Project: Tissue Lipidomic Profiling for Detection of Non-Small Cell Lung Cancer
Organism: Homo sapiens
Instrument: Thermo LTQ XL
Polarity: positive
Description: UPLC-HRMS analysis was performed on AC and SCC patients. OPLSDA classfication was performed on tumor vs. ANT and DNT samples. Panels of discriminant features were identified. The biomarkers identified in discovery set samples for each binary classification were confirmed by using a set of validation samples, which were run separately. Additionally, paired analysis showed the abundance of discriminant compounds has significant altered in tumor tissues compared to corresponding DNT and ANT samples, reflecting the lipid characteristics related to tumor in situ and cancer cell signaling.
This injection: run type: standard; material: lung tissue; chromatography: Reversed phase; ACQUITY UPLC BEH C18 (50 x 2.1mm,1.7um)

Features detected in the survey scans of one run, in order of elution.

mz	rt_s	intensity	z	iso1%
157.122	680	1.1e5	-	-
150.091	680	9.4e4	-	-
111.092	680	8.7e4	-	-
162.103	680	7.2e4	-	-
267.095	682	1.3e5	-	-
131.163	682	1.2e5	-	-
450.083	683	1.3e5	-	-
593.125	683	1.2e5	-	-
138.066	683	1.1e5	-	-
368.113	683	9.7e4	-	-
135.055	683	9.5e4	-	-
476.307	684	1.7e5	-	-
350.326	684	1.3e5	-	-
767.656	684	1.1e5	-	-
188.128	684	9.6e4	-	-
153.091	684	9.0e4	-	-
119.086	684	8.5e4	-	-
337.329	685	1.2e5	-	-
283.263	685	1.1e5	-	-
251.143	685	7.9e4	-	-
154.005	686	1.2e5	-	-
659.409	686	1.1e5	-	-
480.353	686	9.0e4	-	-
230.175	686	8.7e4	-	-
736.543	687	1.5e5	-	-
382.331	687	1.3e5	-	-
750.561	687	1.3e5	-	-
338.320	687	1.3e5	-	-
467.194	687	1.1e5	-	-
409.312	687	1.1e5	-	-
252.189	687	9.2e4	-	-
551.503	689	4.4e5	1	55
195.159	689	1.3e5	-	-
250.080	689	1.2e5	-	-
256.227	689	1.1e5	-	-
360.133	689	1.1e5	-	-
726.462	689	1.1e5	-	-
144.175	689	1.1e5	-	-
794.677	689	9.5e4	-	-
313.214	689	9.1e4	-	-
237.153	689	8.4e4	-	-
723.531	690	1.4e5	-	-
695.499	690	1.3e5	-	-
130.086	690	1.2e5	-	-
204.054	690	7.7e4	-	-
406.357	691	1.5e5	-	-
682.487	691	1.4e5	-	-
749.546	691	1.2e5	-	-
145.986	691	1.2e5	-	-
449.058	691	1.1e5	-	-
185.023	691	1.1e5	-	-
332.220	691	1.0e5	-	-
172.170	691	8.9e4	-	-
182.985	692	3.9e5	-	-
190.050	692	9.0e4	-	-
320.288	692	8.9e4	-	-
586.541	693	1.8e5	-	-
123.081	693	8.2e4	-	-
265.104	693	7.6e4	-	-
223.118	695	1.4e5	-	-
150.076	695	1.4e5	-	-
186.185	695	1.3e5	-	-
213.160	695	1.2e5	-	-
974.835	695	1.1e5	-	-
123.092	695	9.5e4	-	-
180.102	695	9.2e4	-	-
146.081	695	9.0e4	-	-
443.404	696	2.1e5	-	-
445.212	696	1.4e5	-	-
313.274	696	1.3e5	-	-
617.512	696	1.2e5	-	-
151.035	696	1.1e5	-	-
436.341	696	1.1e5	-	-
458.280	696	9.7e4	-	-
136.112	696	8.1e4	-	-
285.335	696	7.8e4	-	-
110.060	697	1.4e5	-	-
570.458	697	9.5e4	-	-
319.022	697	8.8e4	-	-
309.019	697	8.4e4	-	-
156.138	697	8.4e4	-	-
199.169	697	7.7e4	-	-
421.053	698	1.7e5	-	-
731.627	698	1.2e5	-	-
443.035	698	1.1e5	-	-
371.315	698	9.6e4	-	-
331.340	699	1.4e5	-	-
311.314	699	9.2e4	-	-
150.103	699	8.9e4	-	-
156.102	699	8.5e4	-	-
252.189	699	7.7e4	-	-
119.090	700	1.6e5	-	-
154.005	700	1.2e5	-	-
449.118	700	1.2e5	-	-
304.024	700	1.0e5	-	-
109.076	700	9.3e4	-	-
270.243	700	8.5e4	-	-
266.123	702	1.2e5	-	-
220.106	702	1.0e5	-	-
141.066	702	8.6e4	-	-
117.066	703	1.3e5	-	-
593.125	703	1.2e5	-	-
222.020	703	1.1e5	-	-
322.319	703	9.5e4	-	-
548.848	703	8.8e4	-	-
187.108	704	1.5e5	-	-
611.185	704	1.3e5	-	-
317.196	704	1.2e5	-	-
411.105	704	1.2e5	-	-
365.082	704	1.1e5	-	-
382.331	705	1.4e5	-	-
474.304	705	1.0e5	-	-
424.282	705	9.1e4	-	-
734.649	705	8.5e4	-	-
163.133	705	7.6e4	-	-
494.530	706	1.8e5	-	-
184.986	706	1.1e5	-	-
363.330	706	1.0e5	-	-
164.082	706	8.9e4	-	-
254.248	706	8.5e4	-	-
814.652	707	1.5e5	-	-
138.066	707	1.0e5	-	-
449.058	707	1.0e5	-	-
467.194	707	9.8e4	-	-
658.913	707	8.2e4	-	-
173.081	709	1.2e5	-	-
259.039	709	9.5e4	-	-
266.013	709	8.9e4	-	-
153.091	709	8.8e4	-	-
142.050	710	1.1e5	-	-
453.167	710	1.1e5	-	-
168.102	710	1.0e5	-	-
571.143	710	1.0e5	-	-
207.073	710	9.4e4	-	-
153.066	710	8.7e4	-	-
314.269	710	8.5e4	-	-
178.123	711	1.4e5	-	-
396.259	711	1.1e5	-	-
150.066	711	9.3e4	-	-
548.162	711	8.8e4	-	-
450.083	711	8.8e4	-	-
116.082	711	8.7e4	-	-
414.430	711	7.3e4	-	-
636.900	712	1.5e5	-	-
517.311	712	1.1e5	-	-
480.353	712	1.1e5	-	-
496.421	712	9.9e4	-	-
437.374	712	9.0e4	-	-
133.097	712	8.7e4	-	-
312.166	712	7.9e4	-	-
793.674	713	3.4e5	-	-
146.092	713	1.2e5	-	-
360.133	713	1.0e5	-	-
449.118	713	9.4e4	-	-
458.281	713	8.5e4	-	-
277.050	715	1.6e5	-	-
780.634	715	9.6e4	-	-
680.424	716	1.1e5	-	-
624.236	716	1.0e5	-	-
309.019	716	1.0e5	-	-
537.167	716	7.8e4	-	-
628.377	717	1.1e5	-	-
195.138	717	1.1e5	-	-
135.055	717	9.7e4	-	-
643.527	717	8.3e4	-	-
154.098	718	1.1e5	-	-
116.071	719	1.1e5	-	-
394.353	719	1.0e5	-	-
239.089	719	9.6e4	-	-
304.024	720	1.2e5	-	-
794.678	722	1.3e5	-	-
284.228	722	1.2e5	-	-
445.401	722	1.1e5	-	-
523.601	722	1.0e5	-	-
279.093	723	1.5e5	-	-
181.143	723	1.4e5	-	-
153.091	723	1.1e5	-	-
259.039	723	9.3e4	-	-
256.227	723	8.9e4	-	-
313.214	723	8.7e4	-	-
443.035	724	9.0e4	-	-
350.230	724	8.6e4	-	-
429.340	725	9.5e4	-	-
548.162	726	1.3e5	-	-
173.081	727	1.2e5	-	-
150.076	727	1.2e5	-	-
163.112	727	1.0e5	-	-
111.092	727	9.7e4	-	-
396.259	727	7.9e4	-	-
150.091	729	1.0e5	-	-
155.070	729	9.8e4	-	-
482.307	729	8.8e4	-	-
122.060	729	7.6e4	-	-
295.227	729	7.6e4	-	-
139.988	730	2.7e5	-	-
145.986	730	1.2e5	-	-
1069.778	730	1.2e5	-	-
695.499	730	1.2e5	-	-
328.285	730	1.1e5	-	-
259.135	730	1.1e5	-	-
253.050	730	1.0e5	-	-
177.127	730	9.2e4	-	-
190.050	730	8.4e4	-	-
230.175	730	7.3e4	-	-
274.105	730	7.3e4	-	-
256.300	731	1.0e5	-	-
780.634	731	8.8e4	-	-
450.083	731	8.7e4	-	-
296.024	732	1.2e5	-	-
110.072	732	1.1e5	-	-
731.627	732	1.0e5	-	-
172.170	732	9.8e4	-	-
614.484	732	8.4e4	-	-
818.612	733	9.3e4	-	-
291.272	735	1.5e5	-	-
127.087	735	1.2e5	-	-
146.081	735	1.1e5	-	-
117.066	735	1.1e5	-	-
371.316	735	1.0e5	-	-
294.243	735	8.8e4	-	-
445.401	735	8.6e4	-	-
270.243	735	8.3e4	-	-
144.066	736	1.1e5	-	-
379.301	736	9.8e4	-	-
453.077	736	9.0e4	-	-
190.979	736	8.3e4	-	-
800.634	737	1.4e5	-	-
425.305	737	1.3e5	-	-
195.159	737	1.1e5	-	-
121.127	737	1.0e5	-	-
200.165	737	9.8e4	-	-
467.194	737	9.8e4	-	-
207.073	737	9.5e4	-	-
327.202	737	8.5e4	-	-
503.296	737	7.7e4	-	-
173.081	738	1.2e5	-	-
222.020	738	1.2e5	-	-
252.189	738	1.1e5	-	-
720.633	738	1.0e5	-	-
123.092	738	9.5e4	-	-
453.167	738	8.5e4	-	-
143.082	739	1.7e5	-	-
526.432	739	1.4e5	-	-
750.562	739	1.3e5	-	-
449.118	739	9.4e4	-	-
155.118	740	1.3e5	-	-
259.135	740	1.0e5	-	-
292.128	740	7.8e4	-	-
151.087	742	1.3e5	-	-
548.848	742	1.3e5	-	-
220.106	742	1.1e5	-	-
250.080	742	1.0e5	-	-
239.089	742	1.0e5	-	-
137.096	742	9.4e4	-	-
141.066	742	9.1e4	-	-
1147.327	743	2.2e5	1	91
231.084	743	1.9e5	-	-
173.092	743	1.3e5	-	-
414.430	743	9.1e4	-	-
136.112	743	8.6e4	-	-
446.254	743	8.6e4	-	-
1146.327	744	1.8e5	-	-
409.312	744	7.9e4	-	-
382.331	745	1.1e5	-	-
658.914	745	1.0e5	-	-
540.448	745	9.6e4	-	-
653.572	746	1.1e5	-	-
709.540	747	1.9e5	-	-
186.185	747	1.1e5	-	-
172.170	749	1.2e5	-	-
154.098	749	1.1e5	-	-
161.082	749	1.0e5	-	-
688.608	750	1.6e5	-	-
731.627	750	1.0e5	-	-
394.308	750	1.0e5	-	-
736.542	750	9.8e4	-	-
640.624	751	2.9e5	1	54
458.281	751	1.3e5	-	-
520.333	751	1.2e5	-	-
150.076	751	1.1e5	-	-
327.202	751	1.1e5	-	-
448.303	752	1.3e5	-	-
322.319	752	1.2e5	-	-
760.220	752	1.2e5	-	-
163.112	752	1.1e5	-	-
396.259	752	8.3e4	-	-
441.298	753	1.3e5	-	-
150.091	753	1.1e5	-	-
141.102	753	1.1e5	-	-
227.212	753	1.1e5	-	-
443.036	753	8.9e4	-	-
467.195	753	8.4e4	-	-
182.985	755	4.2e5	-	-
197.037	755	2.7e5	-	-
113.071	755	1.3e5	-	-
379.301	755	1.3e5	-	-
166.086	755	1.2e5	-	-
628.377	755	1.0e5	-	-
523.601	755	9.8e4	-	-
452.394	755	8.7e4	-	-
151.035	756	1.2e5	-	-
116.071	756	1.1e5	-	-
116.082	756	1.1e5	-	-
190.050	756	9.6e4	-	-
621.562	756	8.5e4	-	-
266.152	757	1.2e5	-	-
181.065	757	1.0e5	-	-
119.086	757	8.9e4	-	-
138.066	757	8.5e4	-	-
153.091	757	8.3e4	-	-
923.291	758	1.4e5	-	-
207.073	758	1.2e5	-	-
394.353	758	1.1e5	-	-
488.978	758	9.4e4	-	-
570.458	758	9.0e4	-	-
686.201	759	1.1e5	-	-
256.227	759	8.0e4	-	-
298.244	760	2.6e5	-	-
209.096	760	1.3e5	-	-
411.106	760	1.2e5	-	-
332.220	760	1.1e5	-	-
175.098	760	1.1e5	-	-
149.071	760	1.0e5	-	-
313.199	760	1.0e5	-	-
548.162	762	1.2e5	-	-
156.138	762	1.1e5	-	-
181.122	762	1.1e5	-	-
263.110	762	8.9e4	-	-
922.290	763	1.7e5	-	-
570.861	763	1.5e5	-	-
195.138	763	1.3e5	-	-
450.083	763	1.0e5	-	-
121.127	763	1.0e5	-	-
183.092	763	1.0e5	-	-
129.102	763	9.9e4	-	-
363.330	763	8.8e4	-	-
295.227	763	8.7e4	-	-
526.835	763	8.1e4	-	-
365.130	764	1.4e5	-	-
924.289	764	1.2e5	-	-
155.081	764	9.0e4	-	-
137.025	765	8.8e4	-	-
123.081	765	8.6e4	-	-
190.979	765	8.5e4	-	-
172.206	767	2.1e5	-	-
517.311	767	1.2e5	-	-
360.133	767	1.0e5	-	-
754.412	769	1.4e5	-	-
162.071	769	1.1e5	-	-
220.106	769	1.0e5	-	-
709.379	770	1.6e5	-	-
279.272	770	9.3e4	-	-
133.097	770	9.1e4	-	-
178.123	771	1.1e5	-	-
138.066	771	1.1e5	-	-
157.122	771	1.0e5	-	-
130.086	771	1.0e5	-	-
154.097	771	9.5e4	-	-
383.331	771	9.3e4	-	-
357.008	771	9.3e4	-	-
309.019	771	8.7e4	-	-
269.247	771	8.0e4	-	-
204.123	772	2.4e5	-	-
267.095	772	1.3e5	-	-
152.082	772	1.2e5	-	-
242.284	772	1.1e5	-	-
155.070	772	1.0e5	-	-
185.023	772	9.9e4	-	-
332.220	772	9.6e4	-	-
320.288	772	8.6e4	-	-
406.352	773	2.3e5	-	-
548.848	773	1.4e5	-	-
184.986	773	1.3e5	-	-
368.113	773	1.2e5	-	-
123.092	773	1.2e5	-	-
274.105	773	1.2e5	-	-
296.024	773	1.1e5	-	-
350.327	773	1.0e5	-	-
452.394	773	9.4e4	-	-
236.168	773	8.7e4	-	-
199.169	773	8.1e4	-	-
830.454	775	1.3e5	-	-
313.199	775	1.0e5	-	-
153.091	775	1.0e5	-	-
266.123	776	1.2e5	-	-
283.263	776	1.1e5	-	-
186.149	776	8.7e4	-	-
135.055	776	8.3e4	-	-
150.066	778	1.2e5	-	-
304.024	778	1.1e5	-	-
214.180	779	1.5e5	-	-
150.103	779	1.2e5	-	-
429.340	779	1.1e5	-	-
109.076	779	8.8e4	-	-
163.133	779	8.6e4	-	-
124.076	780	1.4e5	-	-
121.127	780	1.1e5	-	-
150.091	780	9.8e4	-	-
371.316	782	1.3e5	-	-
227.183	782	1.2e5	-	-
